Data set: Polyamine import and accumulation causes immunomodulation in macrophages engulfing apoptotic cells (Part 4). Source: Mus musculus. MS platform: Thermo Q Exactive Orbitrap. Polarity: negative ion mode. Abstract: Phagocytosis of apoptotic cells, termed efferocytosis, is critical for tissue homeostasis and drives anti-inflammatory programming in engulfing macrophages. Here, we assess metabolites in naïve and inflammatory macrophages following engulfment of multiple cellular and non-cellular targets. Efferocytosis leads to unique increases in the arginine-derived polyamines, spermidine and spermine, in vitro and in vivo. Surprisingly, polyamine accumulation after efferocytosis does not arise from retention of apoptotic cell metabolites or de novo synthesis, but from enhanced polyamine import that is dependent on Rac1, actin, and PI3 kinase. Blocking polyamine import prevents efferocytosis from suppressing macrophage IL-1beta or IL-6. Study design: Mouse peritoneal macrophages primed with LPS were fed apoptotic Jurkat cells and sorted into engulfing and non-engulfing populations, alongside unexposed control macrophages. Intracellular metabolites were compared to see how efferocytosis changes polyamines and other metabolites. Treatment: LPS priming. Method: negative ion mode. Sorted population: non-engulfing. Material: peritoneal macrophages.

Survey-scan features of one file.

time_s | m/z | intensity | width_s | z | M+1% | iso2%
4 | 103.017 | 1.3e4 | 6 | - | - | -
4 | 112.988 | 1.1e4 | 8 | - | - | -
4 | 129.004 | 4.9e3 | 4 | - | - | -
5 | 138.018 | 1.6e4 | 9 | - | - | -
5 | 239.077 | 6.2e3 | 8 | - | - | -
6 | 220.965 | 5.8e3 | 4 | - | - | -
6 | 78.917 | 4.7e3 | 5 | - | - | -
6 | 118.991 | 4.9e3 | 6 | - | - | -
7 | 116.932 | 2.0e4 | 8 | - | - | -
7 | 186.076 | 6.0e3 | 10 | - | - | -
7 | 207.105 | 5.6e3 | 6 | - | - | -
8 | 272.883 | 7.5e3 | 16 | - | - | -
9 | 200.910 | 6.5e3 | 12 | - | - | -
9 | 110.036 | 4.7e3 | 3 | - | - | -
9 | 158.955 | 4.6e3 | 4 | - | - | -
9 | 177.040 | 5.8e3 | 8 | - | - | -
9 | 155.106 | 5.6e3 | 7 | - | - | -
9 | 256.846 | 5.4e3 | 3 | - | - | -
9 | 74.031 | 5.4e3 | 9 | - | - | -
9 | 178.971 | 5.2e3 | 5 | - | - | -
10 | 131.000 | 5.6e3 | 5 | - | - | -
10 | 160.953 | 5.6e3 | 4 | - | - | -
10 | 142.040 | 6.8e3 | 10 | - | - | -
11 | 105.029 | 7.8e3 | 23 | - | - | -
11 | 92.010 | 5.9e3 | 5 | - | - | -
11 | 68.997 | 4.9e3 | 4 | - | - | -
11 | 116.985 | 6.7e3 | 27 | - | - | -
12 | 174.933 | 6.5e3 | 13 | - | - | -
12 | 143.006 | 6.0e3 | 18 | - | - | -
12 | 136.897 | 5.3e3 | 4 | - | - | -
12 | 94.982 | 5.9e3 | 11 | - | - | -
12 | 155.081 | 5.7e3 | 3 | - | - | -
12 | 170.045 | 5.7e3 | 22 | - | - | -
13 | 149.054 | 7.1e3 | 8 | - | - | -
13 | 198.965 | 6.0e3 | 17 | - | - | -
13 | 147.030 | 5.8e3 | 7 | - | - | -
13 | 129.004 | 5.0e3 | 4 | - | - | -
13 | 145.069 | 4.7e3 | 3 | - | - | -
13 | 153.040 | 4.7e3 | 3 | - | - | -
13 | 173.056 | 6.7e3 | 20 | - | - | -
13 | 194.056 | 5.3e3 | 8 | - | - | -
14 | 101.042 | 5.9e3 | 4 | - | - | -
14 | 138.018 | 1.5e4 | 9 | - | - | -
14 | 220.913 | 6.5e3 | 22 | - | - | -
14 | 134.023 | 5.5e3 | 6 | - | - | -
14 | 97.011 | 5.8e3 | 23 | - | - | -
15 | 126.066 | 4.9e3 | 12 | - | - | -
16 | 96.976 | 2.1e4 | 3 | - | - | -
16 | 144.990 | 4.6e3 | 5 | - | - | -
16 | 176.045 | 6.1e3 | 15 | - | - | -
16 | 115.029 | 6.0e3 | 5 | - | - | -
16 | 126.934 | 5.5e3 | 10 | - | - | -
17 | 173.046 | 5.2e3 | 4 | - | - | -
17 | 145.050 | 1.8e4 | 17 | - | - | -
17 | 131.035 | 1.0e4 | 8 | - | - | -
17 | 174.985 | 6.3e3 | 14 | - | - | -
17 | 135.038 | 5.7e3 | 17 | - | - | -
17 | 178.971 | 5.6e3 | 13 | - | - | -
17 | 136.897 | 4.9e3 | 3 | - | - | -
18 | 220.965 | 6.1e3 | 15 | - | - | -
18 | 142.981 | 4.5e3 | 3 | - | - | -
18 | 96.031 | 6.0e3 | 5 | - | - | -
18 | 160.953 | 5.6e3 | 6 | - | - | -
18 | 194.056 | 5.3e3 | 5 | - | - | -
19 | 131.000 | 6.7e3 | 8 | - | - | -
19 | 129.004 | 5.3e3 | 5 | - | - | -
19 | 101.042 | 5.1e3 | 9 | - | - | -
20 | 154.086 | 4.6e3 | 4 | - | - | -
21 | 103.017 | 1.2e4 | 10 | - | - | -
21 | 111.027 | 6.9e3 | 9 | - | - | -
21 | 91.038 | 4.7e3 | 4 | - | - | -
21 | 129.065 | 5.6e3 | 14 | - | - | -
21 | 173.046 | 4.6e3 | 3 | - | - | -
22 | 74.031 | 4.0e3 | 3 | - | - | -
23 | 154.995 | 5.2e3 | 4 | - | - | -
23 | 186.076 | 4.6e3 | 6 | - | - | -
23 | 144.991 | 4.9e3 | 3 | - | - | -
24 | 138.018 | 1.5e4 | 2 | - | - | -
24 | 230.955 | 5.5e3 | 8 | - | - | -
24 | 154.989 | 5.5e3 | 16 | - | - | -
24 | 117.986 | 7.2e3 | 11 | - | - | -
24 | 161.011 | 5.9e3 | 4 | - | - | -
24 | 256.846 | 5.4e3 | 16 | - | - | -
24 | 155.081 | 5.4e3 | 8 | - | - | -
24 | 189.077 | 5.0e3 | 4 | - | - | -
25 | 157.920 | 5.2e3 | 8 | - | - | -
26 | 138.018 | 1.4e4 | 3 | - | - | -
26 | 156.004 | 7.5e3 | 13 | - | - | -
26 | 109.984 | 6.6e3 | 8 | - | - | -
26 | 131.000 | 4.8e3 | 2 | - | - | -
26 | 145.069 | 4.2e3 | 5 | - | - | -
26 | 118.968 | 4.0e3 | 2 | - | - | -
27 | 200.910 | 6.1e3 | 13 | - | - | -
27 | 140.001 | 6.0e3 | 13 | - | - | -
27 | 115.029 | 5.1e3 | 5 | - | - | -
27 | 147.040 | 4.7e3 | 10 | - | - | -
27 | 91.029 | 1.9e5 | 8 | - | - | -
27 | 126.934 | 6.3e3 | 5 | - | - | -
27 | 111.038 | 6.1e3 | 21 | - | - | -
27 | 136.897 | 5.8e3 | 8 | - | - | -
